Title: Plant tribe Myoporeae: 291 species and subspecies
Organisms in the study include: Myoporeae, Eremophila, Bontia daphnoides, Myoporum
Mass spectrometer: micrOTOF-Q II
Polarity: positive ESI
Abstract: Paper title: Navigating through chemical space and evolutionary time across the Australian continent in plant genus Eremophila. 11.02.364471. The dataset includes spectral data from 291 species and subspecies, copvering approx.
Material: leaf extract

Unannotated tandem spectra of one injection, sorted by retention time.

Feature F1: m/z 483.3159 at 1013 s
strong (>30%): 151.0757 313.2726
medium (5-30%): 83.0485 133.0655 152.0768 235.1359 299.2016 314.2769 317.2110
weak (<5%): 84.0497

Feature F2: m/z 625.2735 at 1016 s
strong (>30%): 607.2532 608.2480 625.2670
medium (5-30%): 83.0492 118.0843 593.2305
weak (<5%): 263.1133 525.9851 576.2338 609.2778

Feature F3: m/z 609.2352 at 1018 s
strong (>30%): 609.2360
medium (5-30%): 83.0477 549.2346
weak (<5%): 85.0433 151.0766 163.0349 283.1696 395.2321 551.2855 592.8001

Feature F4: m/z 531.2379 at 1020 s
strong (>30%): 83.0492 531.2333
medium (5-30%): 151.0760 152.0786 181.1198 183.0633 233.1524 289.1792 487.2457 488.2544

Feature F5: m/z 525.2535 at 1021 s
strong (>30%): 83.0489
medium (5-30%): 151.0748 184.0735 185.0766 261.1167 315.1570 409.2002
weak (<5%): 247.1275 316.1646 393.1691

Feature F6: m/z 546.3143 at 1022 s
strong (>30%): 83.0489 247.1331
medium (5-30%): 84.0528 151.0736 167.0697 229.1219 248.1354 265.1439
weak (<5%): 139.0752 181.1201

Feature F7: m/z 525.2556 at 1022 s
strong (>30%): 83.0491
medium (5-30%): 151.0756 184.0743 185.0751 243.1009 247.1356 259.0935 261.1121 315.1612 316.1575

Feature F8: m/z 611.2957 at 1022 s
strong (>30%): 83.0490 313.2865 553.2330 609.2593
medium (5-30%): 277.2138 339.1733 515.8154 554.2684 568.3159 609.0017

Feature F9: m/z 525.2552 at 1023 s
strong (>30%): 83.0491
medium (5-30%): 84.0517 151.0758 181.1225 184.0732 243.0998 247.1333 261.1106 315.1578 316.1621

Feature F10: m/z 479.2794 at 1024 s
strong (>30%): 83.0489
medium (5-30%): 81.0690 84.0485 151.0765 181.1214 201.0909 227.0661 265.1229 283.1344 384.2512

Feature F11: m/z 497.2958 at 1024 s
strong (>30%): 83.0490 104.1071 184.0737
medium (5-30%): 84.0529 133.0654 151.0750 185.0767 283.1348 478.3270
weak (<5%): 363.1985

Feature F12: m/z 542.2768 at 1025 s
strong (>30%): 83.0489 315.1599
medium (5-30%): 151.0748 245.1150 247.1331 259.0973 261.1131 316.1604 427.1745 428.1828

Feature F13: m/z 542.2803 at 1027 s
strong (>30%): 83.0486 315.1583
medium (5-30%): 151.0745 243.0981 247.1314 259.0981 261.1120 316.1628 427.1718 428.1731

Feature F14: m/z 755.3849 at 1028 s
strong (>30%): 83.0491 151.0752 507.2381
medium (5-30%): 152.0811 181.1206 247.1334 357.1684 489.2218 508.2359 737.3685

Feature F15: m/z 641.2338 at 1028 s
strong (>30%): 476.1829 477.1783
medium (5-30%): 83.0524 135.0811 151.0761 416.1657 417.1553 426.1380 444.1696 641.2407

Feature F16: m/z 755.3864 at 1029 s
strong (>30%): 83.0492 151.0753 507.2362
medium (5-30%): 152.0809 181.1220 247.1325 339.1530 357.1682 508.2413 737.3674

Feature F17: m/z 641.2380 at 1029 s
strong (>30%): 476.1835 477.1915
medium (5-30%): 83.0485 416.1581 444.1527 476.2638 476.3394 478.1800 639.2519 641.2373

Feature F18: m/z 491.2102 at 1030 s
strong (>30%): 83.0489 151.0754
medium (5-30%): 121.0995 125.0588 152.0770 181.1212 297.1121 298.1210 307.1790 363.3050

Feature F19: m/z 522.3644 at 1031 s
strong (>30%): 104.1072 184.0736
medium (5-30%): 83.0490 151.0737 185.0751 315.1581
weak (<5%): 86.0969 243.1052 261.1091 409.1694

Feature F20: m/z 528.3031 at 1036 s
strong (>30%): 83.0486 151.0754
medium (5-30%): 95.0122 147.0819 152.0792 163.0754 181.1222 193.0873 245.1174 247.1307

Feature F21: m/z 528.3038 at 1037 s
strong (>30%): 83.0488 151.0757
medium (5-30%): 84.0526 152.0788 181.1219 193.0858 245.1182 247.1313 249.1482 395.1829

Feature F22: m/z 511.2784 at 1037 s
strong (>30%): 83.0488 151.0755
medium (5-30%): 84.0510 147.0799 152.0794 163.0747 181.1216 184.0778 341.3073
weak (<5%): 231.1341

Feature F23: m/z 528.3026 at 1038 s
strong (>30%): 83.0489 151.0753
medium (5-30%): 84.0543 147.0788 152.0779 181.1233 193.0855 245.1168 247.1339 249.1487

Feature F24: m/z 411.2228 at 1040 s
strong (>30%): 151.0762
medium (5-30%): 83.0491 149.0920 150.1061 152.0780 261.1485 411.2222
weak (<5%): 81.0683 105.0662 135.1106

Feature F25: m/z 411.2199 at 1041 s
strong (>30%): 151.0752
medium (5-30%): 81.0328 83.0499 149.0958 150.1005 152.0755 218.1309 242.1257 243.1413 411.2161

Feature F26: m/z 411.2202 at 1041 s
strong (>30%): 151.0753
medium (5-30%): 83.0500 109.0645 149.0975 152.0782 217.1222 218.1222 243.1361 261.1508 411.2166

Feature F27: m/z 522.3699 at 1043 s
strong (>30%): 104.1069 184.0732
medium (5-30%): 83.0491 243.0984 504.3452
weak (<5%): 86.0966 105.1088 151.0766 185.0794 258.1071

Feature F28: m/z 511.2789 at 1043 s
strong (>30%): 83.0492 151.0757
medium (5-30%): 95.0126 109.0636 147.0819 152.0825 163.0736 249.1478 297.1498
weak (<5%): 175.0770

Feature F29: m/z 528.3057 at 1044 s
strong (>30%): 83.0490 151.0752
medium (5-30%): 152.0803 231.1374 245.1183 247.1352 249.1492
weak (<5%): 84.0527 147.0816 395.1830

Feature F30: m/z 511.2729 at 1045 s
strong (>30%): 83.0488 151.0745
medium (5-30%): 84.0523 95.0110 133.0647 152.0792 163.0775 245.1117 249.1472 297.1478

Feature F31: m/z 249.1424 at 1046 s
strong (>30%): 83.0490 95.0128 151.0750
medium (5-30%): 147.0808
weak (<5%): 81.0335 81.0685 84.0541 109.0651 119.0856 133.0659

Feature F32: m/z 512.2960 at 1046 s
strong (>30%): 83.0488 151.0754
medium (5-30%): 152.0780 249.1477 279.1356 297.1511 379.1932
weak (<5%): 84.0520 231.1400 341.2993

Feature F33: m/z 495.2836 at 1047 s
strong (>30%): 83.0487 104.1067 184.0728
medium (5-30%): 105.1072 151.0767 161.0985 181.1246 185.0874 239.1028 297.1444

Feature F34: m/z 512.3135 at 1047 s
strong (>30%): 83.0488 151.0751
medium (5-30%): 84.0518 152.0794 231.1355 249.1505 279.1377 297.1475 377.2132 379.1885

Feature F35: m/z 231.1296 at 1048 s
strong (>30%): 83.0499 95.0123
medium (5-30%): 81.0317 84.0509 91.0566 105.0697 121.1006 123.0782 133.0625 145.0758

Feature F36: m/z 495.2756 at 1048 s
strong (>30%): 83.0491 104.1066 184.0735
medium (5-30%): 84.0520 151.0742 161.0964 181.1229 297.1480 478.3167
weak (<5%): 152.0828

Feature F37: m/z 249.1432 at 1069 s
strong (>30%): 83.0493 95.0126 151.0751
medium (5-30%): 84.0527 133.0661 147.0801
weak (<5%): 81.0328 105.0695 109.0640 119.0850

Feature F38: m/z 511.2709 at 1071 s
strong (>30%): 83.0491 151.0748
medium (5-30%): 104.1058 133.0859 151.1143 152.0790 163.0778 181.1178 184.0739 327.2028

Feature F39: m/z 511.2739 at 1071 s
strong (>30%): 83.0486 151.0745
medium (5-30%): 84.0530 89.0595 133.0854 152.0766 161.0963 177.1122 184.0732 327.1984

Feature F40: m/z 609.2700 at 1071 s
strong (>30%): 609.2631
medium (5-30%): 83.0478
weak (<5%): 83.1161 151.0722 165.0506 181.1193 296.1601 297.0949 344.7741 593.3022

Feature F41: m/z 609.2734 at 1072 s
strong (>30%): 609.2663
weak (<5%): 83.0504 152.0782 181.1230 183.0623 265.1066 281.1425 313.2760 315.1169 553.7822

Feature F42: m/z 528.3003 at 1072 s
strong (>30%): 83.0491 151.0747
medium (5-30%): 152.0789 181.1200 183.0672 245.1157
weak (<5%): 163.0744 177.0896 231.0981 233.1551

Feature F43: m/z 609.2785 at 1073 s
strong (>30%): 83.0501
medium (5-30%): 151.0738 288.7657 311.1118 413.1983 435.2138 526.8043 549.2059 551.3039 591.2576

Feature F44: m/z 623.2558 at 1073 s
strong (>30%): 83.0480 605.2345
medium (5-30%): 151.0820 181.1250 267.1459 311.2343 366.2309 430.3201 591.4946 592.2695

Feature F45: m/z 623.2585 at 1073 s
strong (>30%): 83.0485 181.1191 605.2365 606.2431
medium (5-30%): 151.0695 201.0858 250.8533 273.1805 289.1800 545.2209

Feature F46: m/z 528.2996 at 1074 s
strong (>30%): 151.0751
medium (5-30%): 83.0490 152.0784 245.1193 249.1451
weak (<5%): 163.0736 181.1198 233.1547 243.1415 263.1311

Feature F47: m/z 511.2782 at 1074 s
strong (>30%): 83.0489 151.0744
medium (5-30%): 89.0587 133.0858 152.0788 163.0774 181.1248 184.0721 243.1363 327.2015

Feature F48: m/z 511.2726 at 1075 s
strong (>30%): 83.0487 151.0751
medium (5-30%): 89.0602 133.0856 152.0786 163.0748 184.0742 243.1401 327.1973
weak (<5%): 161.0954

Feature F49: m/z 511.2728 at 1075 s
strong (>30%): 83.0489 151.0751
medium (5-30%): 133.0844 152.0772 161.0970 163.0760 243.1354 327.2016
weak (<5%): 184.0735 245.1175

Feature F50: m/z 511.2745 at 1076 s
strong (>30%): 83.0486 151.0753
medium (5-30%): 81.0343 89.0617 133.0858 152.0779 161.0962 163.0738 243.1368 327.2016

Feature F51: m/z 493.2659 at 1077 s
strong (>30%): 83.0483 151.0732 184.0717
medium (5-30%): 89.0613 95.0113 104.1094 133.0833 149.0567 152.0767 238.1291

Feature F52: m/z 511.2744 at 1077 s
strong (>30%): 83.0486 151.0752
medium (5-30%): 81.0320 133.0873 152.0789 161.0961 163.0762 243.1364 245.1163
weak (<5%): 145.0619

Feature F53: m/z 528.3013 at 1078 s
strong (>30%): 151.0751
medium (5-30%): 83.0491 152.0784 245.1151 249.1480
weak (<5%): 133.0649 161.0954 163.0746 243.1383 263.1288

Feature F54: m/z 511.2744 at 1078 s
strong (>30%): 83.0491 151.0755
medium (5-30%): 81.0337 152.0786 163.0749 243.1369
weak (<5%): 161.0944 231.0998 245.1191 395.1815

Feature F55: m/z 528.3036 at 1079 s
strong (>30%): 151.0753
medium (5-30%): 83.0492 152.0787 243.1365 245.1167 249.1472
weak (<5%): 161.0945 163.0744 263.1268 395.1858

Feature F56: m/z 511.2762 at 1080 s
strong (>30%): 83.0487 151.0752
medium (5-30%): 84.0509 152.0793 163.0756 243.1392
weak (<5%): 81.0323 145.0657 161.0953 245.1158

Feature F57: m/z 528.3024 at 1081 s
strong (>30%): 151.0753
medium (5-30%): 83.0487 152.0788 245.1159 249.1490
weak (<5%): 163.0747 243.1369 247.1325 263.1277 395.1791

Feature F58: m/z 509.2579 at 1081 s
strong (>30%): 83.0490 151.0751
medium (5-30%): 152.0784 163.0771
weak (<5%): 81.0343 123.0800 133.0653 184.0748 243.1361 245.1192

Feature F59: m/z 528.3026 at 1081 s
strong (>30%): 151.0755
medium (5-30%): 83.0490 152.0791 249.1504
weak (<5%): 163.0753 231.1363 243.1392 245.1161 247.1327 263.1272

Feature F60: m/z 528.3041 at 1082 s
strong (>30%): 151.0754
medium (5-30%): 83.0487 152.0784 245.1173 249.1482
weak (<5%): 161.0956 163.0738 243.1365 247.1331 263.1281

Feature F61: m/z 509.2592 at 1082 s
strong (>30%): 83.0494 151.0751
medium (5-30%): 152.0793 163.0744 245.1188
weak (<5%): 84.0526 109.0640 133.0640 184.0715 243.1386

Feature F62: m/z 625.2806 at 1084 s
strong (>30%): 83.0489 118.0881 606.2396 607.2559 623.2626
medium (5-30%): 135.1183 291.1897 556.3863 608.2663 623.4838

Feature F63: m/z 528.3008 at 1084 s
strong (>30%): 151.0751
medium (5-30%): 83.0487 152.0779 245.1165 249.1480
weak (<5%): 163.0759 181.1218 243.1367 247.1303 263.1276

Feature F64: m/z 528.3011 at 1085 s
strong (>30%): 151.0751
medium (5-30%): 83.0487 152.0786 249.1479
weak (<5%): 133.0645 163.0755 243.1364 245.1165 247.1327 263.1300

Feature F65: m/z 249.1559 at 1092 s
strong (>30%): 83.0487 95.0125 151.0758
medium (5-30%): 84.0516 109.0651 147.0795
weak (<5%): 81.0339 91.0528 121.1013 133.0654

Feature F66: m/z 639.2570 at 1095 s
strong (>30%): 83.0490 151.0750 181.1264 313.2646 517.2184 552.2272 579.2230 580.2327 621.2266
medium (5-30%): 608.2412

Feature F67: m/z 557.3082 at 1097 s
strong (>30%): 239.2360 313.2727
medium (5-30%): 83.0486 240.2425 257.2486 314.2771 331.2834
weak (<5%): 95.0862 97.1004 109.1002

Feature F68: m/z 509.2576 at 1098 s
strong (>30%): 83.0487
medium (5-30%): 104.1059 149.0932 151.0761 181.1231 184.0745 299.1678 339.2923
weak (<5%): 84.0522 473.2328

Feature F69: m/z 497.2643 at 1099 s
strong (>30%): 83.0489 151.0746 184.0726
medium (5-30%): 81.0715 104.1074 133.0634 147.0813 152.0781 193.0892 363.1574

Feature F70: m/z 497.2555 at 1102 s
strong (>30%): 83.0489 151.0755
medium (5-30%): 104.1065 147.0838 152.0802 173.0597 175.0732 184.0728 191.0706 271.1736

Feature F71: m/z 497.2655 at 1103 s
strong (>30%): 83.0490 151.0752
medium (5-30%): 104.1056 133.0638 147.0791 152.0790 173.0578 175.0754 184.0714 381.1624

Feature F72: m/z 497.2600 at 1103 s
strong (>30%): 83.0493 151.0749
medium (5-30%): 104.1079 147.0819 152.0802 175.0811 184.0720 191.0694 271.1776 381.1705

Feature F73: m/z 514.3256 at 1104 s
strong (>30%): 83.0486 151.0750 271.1673
medium (5-30%): 81.0685 152.0784 181.1235 189.1272 191.1049 249.1530 289.1786

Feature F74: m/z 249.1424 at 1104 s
strong (>30%): 83.0489 95.0128
medium (5-30%): 84.0525 147.0799 151.0747
weak (<5%): 109.0644 119.0858 121.1013 129.0675 133.0644

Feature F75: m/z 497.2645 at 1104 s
strong (>30%): 83.0489 151.0758
medium (5-30%): 84.0515 104.1074 133.0639 147.0795 152.0810 175.0737 184.0731 271.1714

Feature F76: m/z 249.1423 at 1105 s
strong (>30%): 83.0487 95.0130
medium (5-30%): 81.0691 109.0638 121.0995 133.0652 147.0805 151.0759
weak (<5%): 84.0518 105.0692

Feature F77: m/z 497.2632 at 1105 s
strong (>30%): 83.0488 151.0748
medium (5-30%): 84.0526 104.1058 133.0636 147.0804 152.0783 173.0609 175.0757 184.0706

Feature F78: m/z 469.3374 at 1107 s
strong (>30%): 83.0487
medium (5-30%): 83.0883 84.0524 181.1242 201.1642 203.1782 317.1535 353.1741 353.2438 371.2527

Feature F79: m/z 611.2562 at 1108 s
strong (>30%): 83.0496 593.2339 609.2675
medium (5-30%): 181.1221 183.0616 279.2306 533.2078 588.1710 594.2498 595.2668

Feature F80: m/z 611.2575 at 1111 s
strong (>30%): 83.0472 593.2421 609.2650
medium (5-30%): 163.1243 207.0815 299.1443 315.0965 533.2255 561.2126 594.2460

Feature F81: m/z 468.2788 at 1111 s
strong (>30%): 83.0489 181.1239
medium (5-30%): 182.1255 203.1774 353.1729
weak (<5%): 81.0692 255.1004 317.1530 354.1727 433.2390

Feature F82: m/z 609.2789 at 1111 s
strong (>30%): 609.2704
medium (5-30%): 83.0485 593.2382
weak (<5%): 181.1218 350.2801 386.9978 533.1937 549.2360 591.2505 594.2482

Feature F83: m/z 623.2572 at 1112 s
strong (>30%): 605.2394 606.2391
medium (5-30%): 83.0484 545.2120 562.2061 563.2234 605.3996 606.4959 607.2502 621.2333

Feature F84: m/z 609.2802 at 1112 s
strong (>30%): 83.0475 151.0880 181.1189 413.3578 591.2538 593.2280 594.2461
medium (5-30%): 250.0378 467.5609 484.4226

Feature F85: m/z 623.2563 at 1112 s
strong (>30%): 623.2490
medium (5-30%): 605.2386 606.2426
weak (<5%): 545.2164 546.2181 562.2319 563.2173 573.2191 607.2382 621.2298

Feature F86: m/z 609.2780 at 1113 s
strong (>30%): 83.0479 336.9030 509.4662 575.6448 591.2619 593.2422
medium (5-30%): 151.0746 259.1574 593.3475 594.2376

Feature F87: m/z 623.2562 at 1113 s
strong (>30%): 605.2400 606.2411
medium (5-30%): 83.0490 545.2115 546.2081 563.2397 573.2142 607.2479 621.2337
weak (<5%): 505.0532

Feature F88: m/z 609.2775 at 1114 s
strong (>30%): 83.0518 146.8161 151.0779 181.1181 247.1741 337.2701 507.3654 593.2470 594.3129 607.2592

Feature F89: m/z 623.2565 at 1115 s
strong (>30%): 623.2475
medium (5-30%): 605.2381 606.2388
weak (<5%): 83.0489 545.2178 546.2171 562.2333 563.2317 573.2200 607.2486

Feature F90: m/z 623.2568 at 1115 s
strong (>30%): 605.2363 623.2488
medium (5-30%): 545.2131 606.2424
weak (<5%): 83.0481 546.2193 562.2280 563.2300 573.2123 607.2498

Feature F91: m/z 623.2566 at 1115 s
strong (>30%): 623.2477
medium (5-30%): 605.2366 606.2426
weak (<5%): 545.2200 546.2184 562.2189 563.2333 564.2316 573.2140 607.2468

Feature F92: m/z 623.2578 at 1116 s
strong (>30%): 605.2362 606.2410
medium (5-30%): 545.2181 546.2190 563.2164 607.2433
weak (<5%): 83.0492 562.2106 573.2101 595.2506

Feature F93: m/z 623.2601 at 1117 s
strong (>30%): 605.2365 606.2405
medium (5-30%): 545.2191 562.2087 563.2373 573.2157 607.2424
weak (<5%): 83.0491 546.2207 564.2383

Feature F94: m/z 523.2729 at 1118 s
strong (>30%): 83.0492 184.0710
medium (5-30%): 81.0349 84.0518 104.1101 135.1129 151.0741 161.0928 184.1135 307.1423

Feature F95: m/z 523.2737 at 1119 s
strong (>30%): 83.0490 184.0717
medium (5-30%): 84.0514 104.1036 151.0721 165.0924 243.0993 243.1393 269.0787 303.1146

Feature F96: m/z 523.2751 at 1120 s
strong (>30%): 83.0492 184.0718
medium (5-30%): 84.0518 104.1070 151.0790 175.0802 243.1007 269.0774 335.1404 349.1488

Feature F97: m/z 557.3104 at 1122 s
strong (>30%): 239.2359 313.2726
medium (5-30%): 83.0492 83.0828 95.0863 240.2393 257.2473 314.2787 331.2846
weak (<5%): 81.0695

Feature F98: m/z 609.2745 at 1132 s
strong (>30%): 609.2678
weak (<5%): 83.0493 121.0361 123.1161 151.1205 313.2573 335.2534 591.2468 607.2612 607.4104

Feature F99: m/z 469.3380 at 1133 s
strong (>30%): 83.0487 353.2470
medium (5-30%): 133.0963 141.0916 151.0736 189.1622 203.1792 371.2580 372.2556 451.3166

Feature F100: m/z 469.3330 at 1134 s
strong (>30%): 83.0489 371.2533
medium (5-30%): 141.0894 165.0904 189.1589 203.1810 353.2523 372.2568 451.3208 452.3201
